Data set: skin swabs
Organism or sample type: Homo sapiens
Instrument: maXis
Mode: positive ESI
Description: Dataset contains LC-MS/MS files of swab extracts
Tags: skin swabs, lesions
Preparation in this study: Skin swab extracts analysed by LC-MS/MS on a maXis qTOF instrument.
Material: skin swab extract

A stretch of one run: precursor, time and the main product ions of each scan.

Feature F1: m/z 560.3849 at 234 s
```text
558.336: 26
553.850: 25
545.385: 31
544.373: 63
543.367: 100
526.364: 26
516.179: 33
452.105: 31
429.269: 26
365.257: 24
338.203: 32
311.202: 36
307.212: 24
300.218: 28
294.199: 30
284.169: 27
250.101: 39
249.176: 36
243.095: 24
228.126: 52
222.140: 55
185.101: 32
177.107: 37
165.107: 38
159.097: 36
147.097: 33
119.103: 33
89.059: 73
```

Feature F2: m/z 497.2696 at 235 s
```text
495.333: 11
491.239: 12
488.766: 11
413.062: 11
339.183: 13
309.189: 11
306.144: 15
293.174: 11
288.997: 17
263.186: 10
261.155: 13
238.076: 17
237.078: 60
228.123: 11
217.107: 10
206.148: 12
199.125: 11
195.110: 11
194.055: 10
193.048: 100
188.103: 16
177.111: 10
168.122: 19
149.021: 12
133.092: 27
125.032: 11
89.060: 12
88.023: 16
```

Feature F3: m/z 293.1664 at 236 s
```text
288.203: 32
276.160: 8
275.170: 18
258.147: 7
257.104: 10
249.175: 10
248.985: 15
248.173: 19
247.195: 19
247.169: 100
247.104: 7
230.168: 13
229.158: 19
229.139: 13
226.100: 8
219.171: 13
218.170: 7
214.986: 10
211.146: 11
205.155: 7
201.160: 8
201.130: 7
191.114: 10
187.148: 10
179.142: 10
173.095: 8
166.946: 10
147.076: 9
```

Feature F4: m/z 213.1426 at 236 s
```text
143.996: 100
125.982: 72
```

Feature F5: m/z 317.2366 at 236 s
```text
317.241: 100
315.155: 45
273.182: 25
260.180: 29
259.095: 17
255.171: 22
211.984: 23
199.188: 60
170.040: 20
97.101: 37
```

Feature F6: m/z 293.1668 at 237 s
```text
291.163: 22
276.947: 18
263.168: 25
261.147: 16
257.211: 16
248.165: 21
247.172: 100
219.004: 9
218.815: 12
217.157: 14
211.050: 17
210.132: 18
204.997: 12
161.134: 21
107.085: 18
```

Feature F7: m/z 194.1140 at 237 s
```text
194.117: 100
167.124: 21
138.060: 4
```

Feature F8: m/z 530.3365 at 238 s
```text
528.761: 14
527.969: 21
524.822: 18
523.785: 20
522.830: 16
520.250: 26
516.263: 20
513.284: 17
508.949: 24
494.154: 17
479.771: 16
393.681: 29
375.118: 14
369.703: 15
360.157: 14
325.145: 40
321.135: 15
249.131: 15
237.076: 22
221.133: 19
221.097: 14
219.137: 22
194.059: 42
193.050: 100
178.114: 16
141.014: 14
89.067: 19
82.944: 22
```

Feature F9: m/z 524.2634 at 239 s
```text
524.266: 24
522.279: 30
521.338: 25
501.276: 26
486.182: 22
442.926: 30
416.212: 26
394.198: 34
369.147: 25
367.203: 23
343.137: 23
334.222: 19
308.822: 25
283.175: 19
278.108: 27
254.163: 23
238.067: 30
237.075: 88
221.138: 19
219.070: 25
193.047: 100
191.071: 24
177.104: 21
149.022: 39
133.086: 43
131.062: 23
115.075: 21
113.099: 25
```

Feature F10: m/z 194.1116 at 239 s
```text
176.957: 13
175.956: 17
174.956: 100
164.080: 17
149.977: 16
148.976: 23
139.004: 16
136.042: 17
135.043: 18
131.087: 24
```

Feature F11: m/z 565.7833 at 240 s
```text
563.816: 20
563.321: 23
554.822: 14
554.744: 12
523.093: 13
467.087: 16
447.170: 9
441.276: 17
438.112: 15
427.033: 14
416.207: 16
361.189: 16
359.135: 12
353.215: 11
307.110: 13
277.102: 13
238.059: 20
237.077: 100
234.085: 15
228.128: 12
222.142: 11
199.096: 11
195.056: 9
194.049: 9
193.049: 83
177.119: 15
143.068: 22
133.089: 26
```

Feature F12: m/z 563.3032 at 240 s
```text
561.269: 13
561.231: 13
560.350: 13
557.792: 13
557.290: 25
555.302: 23
554.824: 20
503.276: 11
448.234: 13
438.214: 19
410.180: 11
379.003: 15
325.128: 18
304.142: 15
302.047: 15
281.279: 15
281.104: 13
263.120: 11
238.079: 15
237.076: 47
228.122: 11
194.048: 11
193.106: 14
193.050: 100
189.046: 12
149.021: 13
133.080: 22
89.058: 16
```

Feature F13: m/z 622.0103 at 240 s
```text
619.400: 55
619.299: 48
578.809: 58
573.568: 62
568.764: 40
562.899: 45
558.011: 81
541.029: 42
540.004: 99
533.309: 47
521.057: 40
513.765: 58
440.673: 52
391.980: 100
353.953: 55
309.947: 77
304.182: 45
292.181: 51
291.941: 43
289.128: 47
287.161: 40
270.920: 41
267.939: 55
267.116: 54
265.960: 50
245.939: 43
225.930: 55
157.061: 69
```

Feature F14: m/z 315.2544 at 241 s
```text
313.143: 7
299.203: 15
279.164: 4
251.198: 12
250.941: 10
228.917: 11
212.200: 100
211.144: 7
209.118: 7
201.098: 11
186.922: 6
173.133: 16
141.097: 17
135.123: 11
```

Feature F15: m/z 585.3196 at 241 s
```text
583.795: 17
577.827: 16
577.322: 15
576.815: 26
570.331: 17
569.298: 16
566.938: 23
400.202: 18
393.000: 23
369.166: 17
364.079: 21
286.721: 22
284.122: 18
273.173: 15
266.100: 15
240.118: 22
237.078: 35
228.122: 18
221.135: 15
198.090: 16
194.055: 30
193.053: 100
177.111: 26
149.037: 17
133.090: 21
120.079: 17
113.060: 19
101.061: 23
```

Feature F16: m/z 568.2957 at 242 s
```text
568.298: 17
566.741: 23
566.343: 24
561.563: 18
559.805: 24
503.306: 15
499.232: 15
498.243: 14
487.327: 20
482.241: 17
453.330: 13
407.201: 28
370.164: 14
340.010: 22
325.126: 24
310.964: 15
282.101: 21
277.115: 18
272.171: 13
263.151: 18
237.078: 49
222.138: 22
199.096: 18
193.049: 100
177.113: 26
147.098: 17
133.083: 17
97.094: 20
```

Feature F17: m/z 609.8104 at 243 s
```text
607.346: 35
601.830: 12
601.303: 22
599.842: 10
599.357: 16
589.907: 11
541.174: 25
501.790: 19
460.222: 16
412.129: 10
371.233: 16
365.142: 16
350.213: 17
336.653: 14
325.125: 15
309.168: 13
281.100: 19
262.126: 12
237.077: 27
228.116: 13
221.135: 13
199.130: 13
193.087: 20
193.048: 100
177.106: 34
133.102: 11
133.081: 12
132.104: 17
```

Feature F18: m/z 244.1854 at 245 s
```text
227.187: 9
226.180: 100
208.176: 13
181.173: 16
169.102: 4
163.150: 11
149.130: 6
147.121: 13
97.061: 10
```

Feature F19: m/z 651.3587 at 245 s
```text
646.608: 26
637.500: 34
636.934: 11
621.603: 17
609.302: 15
482.965: 12
450.145: 16
401.216: 21
370.967: 15
368.231: 12
340.808: 15
327.223: 19
325.120: 18
324.182: 16
307.216: 12
278.197: 19
265.161: 24
256.821: 14
237.075: 43
211.125: 19
196.080: 24
194.054: 31
193.075: 22
193.049: 100
186.079: 20
177.058: 18
133.086: 42
89.061: 18
```

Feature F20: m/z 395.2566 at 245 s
```text
395.259: 15
393.229: 6
380.262: 10
359.656: 9
359.032: 21
329.169: 11
269.012: 6
229.865: 12
202.993: 18
118.140: 4
118.087: 100
113.062: 15
80.955: 13
```

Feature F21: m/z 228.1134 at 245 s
```text
228.220: 11
228.154: 14
228.121: 100
```

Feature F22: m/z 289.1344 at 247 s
```text
287.142: 15
270.201: 12
243.135: 18
228.232: 12
207.089: 22
206.136: 17
187.076: 29
173.057: 16
161.058: 100
147.078: 16
```

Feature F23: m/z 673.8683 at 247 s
```text
666.872: 15
665.370: 15
593.231: 11
558.029: 14
545.271: 13
532.526: 20
531.648: 16
523.061: 13
494.246: 10
465.757: 11
458.209: 11
429.195: 11
383.209: 13
365.116: 12
351.115: 17
336.144: 11
321.013: 10
311.201: 10
253.168: 13
249.176: 10
244.083: 11
241.137: 11
237.074: 44
208.146: 24
193.050: 100
177.104: 10
149.061: 13
85.030: 17
```

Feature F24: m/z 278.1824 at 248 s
```text
261.163: 3
259.108: 4
234.137: 6
233.133: 100
232.118: 4
221.023: 3
218.108: 18
217.097: 10
205.103: 12
203.088: 22
202.115: 4
202.077: 6
201.151: 5
192.089: 7
191.088: 21
180.093: 3
179.089: 11
178.084: 6
117.070: 15
106.072: 5
105.068: 15
95.081: 4
91.052: 20
84.079: 5
```

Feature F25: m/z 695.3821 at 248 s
```text
693.864: 21
692.489: 17
687.362: 23
686.871: 15
675.172: 16
656.376: 19
654.267: 18
578.790: 31
537.997: 15
469.272: 15
432.026: 23
413.186: 20
405.885: 17
378.181: 18
377.206: 18
368.946: 17
367.114: 15
349.262: 15
303.160: 26
281.107: 30
276.163: 16
238.076: 24
237.073: 34
233.081: 23
193.050: 100
181.097: 19
175.129: 23
133.082: 42
```

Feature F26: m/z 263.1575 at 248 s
```text
261.113: 22
245.178: 12
241.916: 8
227.061: 22
218.161: 54
217.157: 100
199.147: 75
190.166: 22
116.907: 24
```

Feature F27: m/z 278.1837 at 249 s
```text
276.198: 14
263.182: 15
234.138: 30
233.134: 100
222.071: 14
219.106: 13
218.111: 48
217.117: 18
205.103: 20
204.093: 23
191.086: 36
177.068: 12
154.984: 12
132.887: 12
118.069: 16
117.065: 16
106.074: 23
91.055: 21
```

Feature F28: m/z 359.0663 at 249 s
```text
341.063: 17
194.050: 13
193.122: 4
193.048: 100
149.026: 7
149.000: 4
```

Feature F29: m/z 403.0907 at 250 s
```text
386.095: 16
385.092: 81
385.053: 8
360.092: 5
359.152: 5
359.075: 34
342.070: 7
341.062: 33
319.206: 3
313.060: 3
285.161: 5
270.045: 3
237.077: 37
228.120: 3
194.051: 29
193.086: 4
193.048: 100
171.135: 4
149.026: 11
```

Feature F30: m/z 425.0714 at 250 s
```text
422.361: 58
410.191: 85
399.265: 26
387.259: 49
387.044: 100
368.169: 51
365.265: 52
344.120: 34
321.021: 46
318.380: 13
318.048: 32
317.730: 23
316.290: 87
314.211: 52
311.176: 58
290.808: 42
271.159: 42
238.064: 50
228.175: 61
211.004: 62
198.991: 54
185.138: 73
126.966: 55
```
